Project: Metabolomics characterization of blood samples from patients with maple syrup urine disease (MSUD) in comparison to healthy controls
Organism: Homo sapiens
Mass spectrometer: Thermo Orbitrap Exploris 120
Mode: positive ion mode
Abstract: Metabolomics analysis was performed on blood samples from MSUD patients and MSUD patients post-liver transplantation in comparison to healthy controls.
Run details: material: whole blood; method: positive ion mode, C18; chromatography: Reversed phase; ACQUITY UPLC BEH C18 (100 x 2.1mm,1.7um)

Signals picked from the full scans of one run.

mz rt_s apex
441.3173 389 6.6e7
309.2026 389 3.6e7
177.0880 389 2.8e7
268.2629 389 2.8e7
501.3749 389 1.6e7
367.2445 389 1.5e7
460.2793 389 1.4e7
522.3541 390 7.8e7
102.0916 390 2.0e7
464.3124 390 1.7e7
499.3591 390 1.7e7
760.5836 390 2.8e7
544.3363 390 2.0e7
428.3813 390 1.4e7
535.5181 391 1.9e7
256.2630 391 1.9e9
297.2892 391 1.4e7
537.5343 392 7.0e7
561.5342 392 3.2e7
247.2416 393 9.8e7
240.2317 393 2.4e7
135.1167 393 1.5e7
282.2786 393 6.8e9
563.5498 393 4.6e8
265.2521 393 2.5e8
226.2162 393 2.9e7
212.2005 393 2.9e7
304.2606 393 1.9e7
482.3230 394 1.5e7
730.5366 395 1.8e7
308.2940 395 1.7e7
463.3382 395 1.7e7
84.0812 396 2.8e8
130.1589 396 2.3e7
270.2788 396 1.6e7
282.2933 397 1.6e7
102.1280 398 3.1e8
414.3052 398 3.0e7
391.2833 400 1.3e8
149.0232 400 1.2e8
429.2391 400 4.5e7
130.1589 400 2.3e7
209.0805 400 1.4e7
413.2653 400 3.8e8
565.5657 400 1.6e7
310.3097 401 1.1e9
284.2941 401 7.9e8
293.2832 401 4.4e7
591.5810 401 3.2e7
619.6120 401 2.2e7
593.5965 401 1.6e7
393.2967 402 5.7e7
472.3471 402 2.1e7
102.1280 403 3.4e8
84.0812 406 2.4e8
80.0499 406 1.7e7
200.0470 407 1.7e7
102.0916 408 1.9e7
338.3411 410 1.6e8
102.1280 410 3.7e8
312.3255 410 6.5e7
80.9483 410 1.4e7
84.0811 411 2.1e8
80.0499 411 1.5e7
80.9483 412 1.4e7
245.1743 415 2.1e7
239.2245 415 1.5e7
449.3592 416 1.7e9
427.3774 416 4.1e8
465.3332 416 3.3e8
444.4040 416 1.8e8
477.3024 416 6.7e7
139.1116 416 5.4e7
420.2640 416 3.1e7
121.1012 416 2.9e7
185.1170 416 2.4e7
315.2523 416 2.2e7
875.7299 416 2.1e7
203.1275 416 1.7e7
435.2346 416 2.1e7
535.3441 416 2.0e7
514.4820 416 1.6e7
453.1663 418 2.5e7
102.1280 422 3.8e8
477.3905 425 2.1e7
102.1280 426 3.6e8
84.0812 429 1.6e8
102.1280 430 3.9e8
88.1125 431 1.2e8
116.1435 431 4.5e7
130.1590 432 3.1e7
96.9221 435 1.4e7
84.0812 435 1.8e8
419.2607 436 1.3e8
361.2189 436 1.2e8
84.0813 436 1.4e8
362.2222 438 2.3e7
112.8959 438 1.6e7
103.1313 439 2.6e7
303.1772 441 4.8e7
96.9221 441 1.9e7
245.1355 442 1.9e7
80.9483 443 1.9e7
96.9221 444 2.3e7
84.0812 445 2.1e8
112.8959 446 3.0e7
96.9221 446 2.3e7
102.1280 447 2.7e8
282.2786 448 5.7e8
256.2630 448 6.5e7
281.2664 448 2.2e7
284.2943 448 2.1e7
265.2520 449 1.9e7
263.2365 449 1.8e7
82.0656 449 1.5e7
84.0812 450 3.8e8
94.0454 450 1.5e8
121.1224 450 2.5e7
102.0916 450 2.1e7
141.0063 450 6.5e7
73.5323 452 1.1e8
168.0252 452 5.9e7
187.0561 452 3.2e7
338.2087 452 1.9e7
209.0517 452 1.4e7
94.0455 453 5.7e8
228.0825 453 2.0e7
151.0351 453 4.9e8
82.5375 453 3.0e8
141.0063 453 2.0e8
220.0946 454 1.0e8
283.0193 454 5.0e7
381.2509 454 4.8e7
267.9827 454 4.2e7
178.0477 454 3.6e7
400.2817 454 3.1e7
255.9567 454 1.9e7
179.0681 454 1.4e7
287.0135 454 1.4e7
201.0637 454 2.5e8
84.0813 454 2.5e8
263.9885 454 1.5e8
182.0328 454 1.4e8
244.9576 454 9.8e7
162.0344 454 5.8e7
159.0169 454 3.4e7
248.9519 454 3.1e7
419.9653 454 2.0e7
180.0449 454 1.8e7
296.9831 454 1.7e7
161.0376 454 1.6e7
316.0140 454 1.5e7
253.9596 454 1.4e7
94.0454 454 8.0e8
73.5323 454 1.6e8
99.9801 454 2.2e7
160.0373 455 1.3e8
110.0089 455 1.3e8
142.0071 455 2.7e7
117.9906 455 1.6e7
193.6542 455 3.1e7
254.9862 456 1.1e8
102.1280 456 9.9e7
198.0847 456 1.4e7
274.0171 456 1.7e8
183.0976 456 1.0e8
211.0924 456 8.3e7
230.1233 456 5.5e7
138.0273 456 5.5e7
293.0480 456 4.8e7
278.0116 456 1.5e7
258.9811 456 1.4e7
151.0351 457 1.2e9
170.0660 457 9.7e8
189.0969 457 1.3e8
171.0662 457 1.0e8
202.1285 457 6.3e7
143.0719 457 3.2e7
159.0864 457 2.5e7
200.1129 457 1.9e7
73.5323 457 2.6e8
142.0712 457 2.4e8
110.0089 457 2.1e8
303.0768 457 1.5e8
94.5458 457 1.4e8
82.0142 457 9.2e7
94.5471 457 8.2e7
128.0192 457 7.8e7
188.0765 457 4.3e7
169.0456 457 4.2e7
91.5427 457 3.8e7
129.0396 457 3.8e7
164.0666 457 3.6e7
157.0582 457 3.5e7
161.1020 457 2.9e7
184.1180 457 1.8e7
182.9626 457 1.6e7
94.0454 458 1.2e9
82.5375 458 8.0e8
284.0460 458 4.4e8
